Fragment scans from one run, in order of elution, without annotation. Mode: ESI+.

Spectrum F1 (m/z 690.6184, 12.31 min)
575.5031 <14>
549.4788 <100>
548.4745 <12>
547.4716 <14>
535.4711 <3>
521.4564 <63>
170.0578 <19>

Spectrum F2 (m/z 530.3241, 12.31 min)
495.4417 <14>
390.6997 <4>
359.2069 <32>
339.3698 <4>
332.3454 <4>
308.3310 <4>
257.2108 <6>
215.9538 <4>
211.9627 <8>
211.9545 <12>
211.9463 <13>
211.9181 <100>
211.9047 <17>
173.0585 <4>
133.0865 <6>
94.9723 <5>
92.0638 <4>
63.0333 <4>
55.0289 <4>

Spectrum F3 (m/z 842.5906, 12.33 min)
842.5881 <43>
827.7355 <6>
783.5138 <100>
765.9507 <6>
759.3694 <5>
712.9224 <22>
659.5207 <36>
653.5401 <29>
582.5326 <11>
581.5332 <10>
580.5278 <41>
282.8126 <5>
207.1565 <5>
184.0733 <21>
155.9358 <5>
64.9419 <5>

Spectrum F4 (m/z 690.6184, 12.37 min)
575.5030 <100>
549.4784 <12>
535.4720 <33>
521.4561 <12>
467.4084 <3>
170.0574 <5>

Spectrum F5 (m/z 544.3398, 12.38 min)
377.1207 <3>
223.8617 <4>
211.7757 <100>
211.7637 <14>
204.1137 <4>
98.8801 <4>
93.1104 <4>
77.0139 <4>

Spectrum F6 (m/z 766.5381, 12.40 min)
766.5369 <12>
707.4632 <15>
625.5028 <7>
597.4886 <10>
590.3804 <22>
583.4693 <10>
550.4897 <17>
549.4883 <5>
483.3680 <39>
467.3733 <100>
438.3696 <14>
437.3629 <7>
423.3466 <6>
395.3161 <7>
367.2845 <3>
354.2769 <12>
313.2735 <7>
299.0765 <3>
239.2375 <5>
192.0033 <5>
189.1121 <7>
173.1174 <3>
170.0579 <5>
146.9819 <6>
142.0265 <8>
125.0964 <4>
124.0161 <5>
109.1015 <5>

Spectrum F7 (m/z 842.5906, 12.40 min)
842.5872 <2>
783.5139 <8>
712.5222 <3>
659.5219 <2>
653.5413 <100>
652.5377 <19>
651.5355 <9>
582.5328 <3>
580.5287 <7>
577.5181 <5>
342.3094 <4>
266.0036 <25>

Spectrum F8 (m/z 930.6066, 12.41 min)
870.7124 <4>
651.5331 <4>
377.7312 <4>
354.7374 <4>
280.0198 <3>
260.3024 <4>
220.9416 <4>
211.9663 <6>
211.9580 <8>
211.9499 <8>
211.9417 <13>
211.9331 <14>
211.9138 <100>
143.9020 <3>
143.1883 <4>
93.9418 <3>
67.9866 <4>

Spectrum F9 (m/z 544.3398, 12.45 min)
504.0739 <7>
477.0626 <6>
316.1997 <6>
311.6646 <6>
220.1695 <5>
211.7790 <100>
211.7661 <79>
76.9739 <6>
56.8906 <5>

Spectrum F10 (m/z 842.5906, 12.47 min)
783.5150 <3>
697.4795 <3>
653.5410 <59>
652.5374 <11>
651.5342 <7>
599.5009 <4>
577.5185 <20>
266.0035 <100>
168.0268 <3>

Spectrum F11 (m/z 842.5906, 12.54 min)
653.5409 <100>
652.5379 <17>
651.5343 <11>
577.5184 <8>
342.3082 <3>
341.3044 <3>
266.0034 <41>
265.0192 <4>

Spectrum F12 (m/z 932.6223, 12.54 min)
872.8905 <16>
739.2322 <20>
712.3978 <20>
712.3299 <70>
627.5347 <29>
585.5059 <17>
572.7802 <16>
286.9904 <100>
174.1917 <15>
147.1721 <16>
123.8938 <15>
120.1072 <14>
73.8851 <16>

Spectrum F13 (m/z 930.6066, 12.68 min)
487.7828 <4>
473.3748 <4>
407.0044 <3>
402.1276 <4>
297.3247 <4>
211.9687 <6>
211.9599 <16>
211.9513 <19>
211.9425 <18>
211.9338 <15>
211.9117 <100>
179.0466 <3>
77.8951 <4>

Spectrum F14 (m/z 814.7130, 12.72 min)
805.1566 <6>
632.9702 <6>
629.5403 <100>
628.5378 <9>
627.5324 <6>
361.4203 <6>
342.3095 <12>
341.3053 <8>
299.0783 <6>
184.0734 <40>
170.1543 <8>
164.9688 <6>
73.8801 <6>

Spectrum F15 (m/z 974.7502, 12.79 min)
745.9455 <5>
735.4191 <4>
731.5385 <5>
526.3202 <4>
454.1763 <6>
346.3593 <4>
283.7291 <4>
211.9587 <12>
211.9505 <18>
211.9420 <20>
211.9335 <14>
211.9246 <22>
211.9141 <100>
211.8999 <37>
211.8904 <5>
136.1003 <4>
88.9642 <4>
71.0495 <4>

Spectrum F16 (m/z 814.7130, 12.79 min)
629.5413 <100>
628.5397 <15>
627.5341 <10>
343.3126 <3>
342.3085 <16>
341.3049 <13>
203.1795 <3>
184.0732 <16>
81.0698 <2>

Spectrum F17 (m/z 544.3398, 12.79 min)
459.0652 <3>
293.8594 <3>
284.1320 <3>
249.7873 <3>
211.7715 <100>
108.1043 <3>
73.9600 <3>
70.9839 <3>
68.0284 <3>
68.0042 <3>
65.9929 <3>
60.0814 <14>
59.8993 <3>

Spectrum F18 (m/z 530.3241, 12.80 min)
495.4316 <100>
493.4259 <2>
485.3468 <3>
359.2065 <4>
341.2964 <3>
340.2935 <3>
313.2640 <29>
312.2613 <29>
311.2580 <14>
259.2172 <28>
258.2145 <40>
257.2110 <28>
230.1834 <4>

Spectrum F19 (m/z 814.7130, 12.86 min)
629.5409 <100>
628.5374 <14>
627.5340 <12>
343.3114 <8>
342.3081 <18>
341.3048 <14>
211.9146 <9>
211.9008 <4>
203.1794 <3>
184.0733 <4>

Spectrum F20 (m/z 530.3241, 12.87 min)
495.4315 <100>
494.4265 <3>
493.4240 <3>
485.3477 <2>
359.2057 <6>
341.2952 <5>
340.2922 <4>
313.2636 <18>
312.2613 <20>
311.2579 <10>
286.2461 <3>
284.2299 <2>
259.2173 <15>
258.2144 <23>
257.2111 <18>
231.1862 <2>
230.1834 <6>
229.1797 <6>

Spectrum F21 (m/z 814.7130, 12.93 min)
629.5409 <100>
628.5377 <18>
627.5345 <12>
343.3112 <9>
342.3083 <19>
341.3048 <13>
204.1827 <2>
203.1796 <3>
184.0734 <3>

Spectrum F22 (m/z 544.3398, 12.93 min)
541.7218 <5>
526.6253 <6>
414.4499 <7>
390.9554 <6>
354.1882 <6>
211.9597 <11>
211.9514 <10>
211.9437 <10>
211.9353 <20>
211.9284 <24>
211.9183 <100>
211.9046 <81>
204.0277 <6>
175.8050 <5>
168.0459 <7>
148.0745 <6>

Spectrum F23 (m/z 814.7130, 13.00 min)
629.5410 <100>
628.5376 <19>
627.5347 <13>
343.3112 <10>
342.3082 <21>
341.3047 <14>
204.1830 <2>
203.1794 <3>
184.0734 <4>

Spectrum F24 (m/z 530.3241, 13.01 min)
495.4370 <17>
485.3454 <8>
405.9744 <4>
359.2059 <22>
310.2423 <4>
257.2101 <4>
211.9560 <6>
211.9479 <7>
211.9398 <8>
211.9131 <100>
165.0909 <5>
160.8403 <4>
133.0862 <4>
73.0288 <5>

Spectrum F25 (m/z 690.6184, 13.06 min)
575.5033 <16>
549.4875 <100>

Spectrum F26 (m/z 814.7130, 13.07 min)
629.5412 <100>
628.5381 <17>
627.5347 <12>
343.3114 <10>
342.3082 <18>
341.3051 <15>
204.1831 <2>
203.1796 <3>
184.0732 <4>

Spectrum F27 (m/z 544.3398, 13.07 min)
539.9734 <6>
528.9551 <7>
469.8657 <6>
211.7773 <87>
211.7644 <100>
202.8926 <6>
155.1713 <6>
131.9118 <6>
109.0310 <6>

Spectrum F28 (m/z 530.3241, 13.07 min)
503.2187 <5>
495.4352 <26>
485.3470 <9>
474.3124 <100>
418.2484 <5>
359.2061 <25>
325.1271 <5>
291.2305 <6>
257.2111 <11>
133.0861 <5>
131.9054 <5>
119.1544 <6>
107.8875 <5>
83.8744 <6>
73.0290 <7>
59.9103 <5>
56.0387 <5>

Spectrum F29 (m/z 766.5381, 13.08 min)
766.5347 <56>
712.6202 <6>
639.0840 <4>
581.5308 <41>
580.5287 <20>
579.5236 <36>
577.5180 <14>
500.7838 <4>
297.8785 <4>
248.0196 <4>
223.0385 <3>
97.0199 <3>
95.9788 <4>
94.9944 <3>
72.0814 <100>
62.0800 <4>

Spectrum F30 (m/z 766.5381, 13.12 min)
766.5353 <57>
581.5334 <6>
579.5247 <5>
211.9161 <11>
211.9024 <13>
192.0394 <9>
72.0813 <100>

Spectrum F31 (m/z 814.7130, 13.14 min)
629.5410 <100>
628.5377 <15>
627.5345 <11>
343.3114 <8>
342.3085 <16>
341.3049 <15>
204.1825 <3>
203.1795 <3>
184.0735 <8>

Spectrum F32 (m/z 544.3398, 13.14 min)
383.3155 <5>
355.2849 <7>
271.8150 <4>
214.0432 <4>
211.7743 <100>
211.7616 <34>
155.8520 <5>
123.1438 <4>
103.9015 <5>

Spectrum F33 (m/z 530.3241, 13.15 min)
495.4408 <22>
485.3492 <7>
474.3129 <100>
359.2055 <24>
325.3999 <4>
291.2333 <3>
283.1581 <3>
279.2065 <3>
257.2122 <4>
238.2700 <3>
198.1540 <3>
194.9666 <3>
192.8467 <3>
167.0427 <3>
163.9681 <3>
162.9886 <3>
161.1018 <3>
133.0860 <7>
89.0602 <4>
73.0290 <5>
59.9477 <3>

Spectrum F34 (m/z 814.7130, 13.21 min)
629.5408 <100>
628.5379 <17>
627.5350 <10>
575.5043 <2>
343.3107 <8>
342.3085 <18>
341.3062 <13>
203.1795 <2>
184.0735 <12>

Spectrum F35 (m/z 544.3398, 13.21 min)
494.5607 <4>
383.3162 <7>
374.3448 <3>
355.2852 <24>
211.7701 <100>
184.0735 <4>
161.1148 <3>
159.1347 <4>
65.0959 <3>
53.9490 <3>

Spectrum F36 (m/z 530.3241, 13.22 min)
495.4361 <28>
485.3468 <6>
474.3138 <100>
445.8980 <6>
379.3883 <6>
359.2062 <34>
351.2416 <6>
338.7372 <6>
291.2306 <6>
257.2109 <8>
174.0996 <5>
134.8945 <5>
98.0790 <5>
65.0061 <6>
50.0255 <6>

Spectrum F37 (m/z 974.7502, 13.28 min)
586.3191 <5>
515.8426 <6>
448.2715 <5>
350.8647 <6>
211.9649 <6>
211.9489 <8>
211.9408 <11>
211.9252 <20>
211.9149 <100>
211.9013 <50>
211.8921 <6>
118.9313 <5>

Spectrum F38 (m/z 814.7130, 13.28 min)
629.5414 <100>
628.5381 <13>
627.5338 <12>
575.5040 <20>
343.3116 <9>
342.3083 <20>
341.3052 <15>
236.0296 <3>
203.1795 <2>
184.0734 <28>
116.0708 <3>

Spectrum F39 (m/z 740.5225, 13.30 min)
740.5145 <100>
697.4684 <34>
696.4650 <3>
617.5018 <3>
599.4924 <39>
598.4886 <5>
597.4855 <3>
577.5096 <11>
313.2736 <2>
192.0395 <5>
166.0125 <7>
165.0118 <6>
164.0083 <68>
120.9662 <7>
72.0813 <79>

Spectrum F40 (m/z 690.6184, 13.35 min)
575.5033 <14>
549.4874 <100>

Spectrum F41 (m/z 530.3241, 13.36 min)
495.4385 <27>
485.3484 <26>
406.1643 <7>
377.8657 <6>
359.2052 <44>
341.2691 <27>
291.2324 <8>
257.1745 <100>
209.0564 <6>
177.1124 <10>
91.0056 <6>
76.9012 <6>
73.0290 <12>

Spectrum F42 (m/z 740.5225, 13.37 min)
740.5149 <100>
697.4686 <33>
599.4929 <39>
598.4886 <5>
577.5111 <9>
211.9500 <4>
211.9419 <2>
211.9336 <4>
211.9252 <5>
211.9160 <16>
211.9023 <19>
192.0395 <7>
166.0125 <6>
165.0116 <6>
164.0082 <69>
120.9661 <6>
72.0813 <91>

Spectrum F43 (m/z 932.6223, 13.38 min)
834.5229 <100>
761.0247 <5>
736.4810 <6>
712.9957 <13>
632.3310 <5>
393.8116 <5>
243.8521 <7>
108.1346 <5>
101.9684 <5>

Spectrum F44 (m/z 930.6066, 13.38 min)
811.3826 <7>
780.5533 <7>
734.4698 <100>
712.7087 <15>
689.6938 <7>
489.0466 <7>
391.3072 <7>
205.1320 <7>
175.8874 <6>
104.9857 <5>
98.9179 <6>
77.0386 <7>
65.0371 <10>

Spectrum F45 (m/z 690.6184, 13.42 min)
575.5033 <15>
549.4875 <100>

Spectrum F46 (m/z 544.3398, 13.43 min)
473.9098 <4>
445.4224 <4>
383.3156 <6>
355.2841 <25>
220.1882 <4>
211.9802 <6>
211.9549 <14>
211.9466 <16>
211.9383 <18>
211.9294 <23>
211.9211 <27>
211.9078 <100>
184.9804 <4>
184.0737 <9>
179.8693 <5>
131.8746 <4>
68.9698 <4>
62.9111 <5>

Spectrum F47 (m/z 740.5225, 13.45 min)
740.5157 <98>
697.4657 <25>
690.9284 <3>
617.5010 <3>
599.4943 <40>
577.5078 <10>
281.1172 <2>
201.1661 <3>
200.2215 <2>
192.0397 <5>
166.0123 <4>
165.0114 <4>
164.0084 <53>
72.0813 <100>
65.0338 <3>
65.0159 <2>
64.9559 <2>
59.9656 <3>

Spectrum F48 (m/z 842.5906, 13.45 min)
499.5456 <5>
399.9596 <4>
296.2322 <5>
274.0126 <4>
211.9613 <8>
211.9530 <17>
211.9446 <18>
211.9361 <18>
211.9272 <20>
211.9186 <36>
211.9048 <100>
184.0733 <11>
96.9445 <4>

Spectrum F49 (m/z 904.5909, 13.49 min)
889.9296 <3>
888.2933 <3>
806.5659 <19>
806.4899 <100>
806.4117 <6>
779.3951 <3>
747.4943 <5>
719.4606 <60>
664.4602 <5>
627.5334 <4>
436.9159 <3>
269.8547 <4>
211.9636 <6>
211.9549 <14>
211.9466 <13>
211.9382 <16>
211.9294 <12>
211.9080 <98>
173.1614 <4>
162.8615 <3>
157.0564 <3>
95.9056 <3>
77.8790 <4>

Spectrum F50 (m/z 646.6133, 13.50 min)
611.5175 <3>
551.4944 <100>
550.4920 <18>
549.4873 <9>
373.2845 <3>
315.2798 <33>
314.2769 <55>
313.2718 <24>
312.2613 <51>
311.2580 <29>
250.7464 <2>
241.2896 <2>
77.0833 <2>
72.0351 <2>
65.0698 <2>
65.0491 <2>
65.0045 <3>
64.9753 <3>

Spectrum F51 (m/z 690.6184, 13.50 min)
575.5031 <25>
549.4874 <100>

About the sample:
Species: Saccharomyces cerevisiae
Acquired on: Q Exactive
Study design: Targeted lipidomics validation of LipidCreator transition lists in a yeast lipid matrix. Target lipids were spiked into Saccharomyces cerevisiae extract alongside decoy lipids to assess true and false identifications. No experimental group comparison is designed.
Run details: method: LC-MS PRM, Q Exactive HF, C18 reverse phase; material: yeast lipid extract spiked with target lipid standards
Project: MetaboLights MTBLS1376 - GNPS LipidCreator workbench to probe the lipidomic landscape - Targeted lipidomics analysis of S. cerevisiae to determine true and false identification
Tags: GNPS Metabolomics MetaboLights
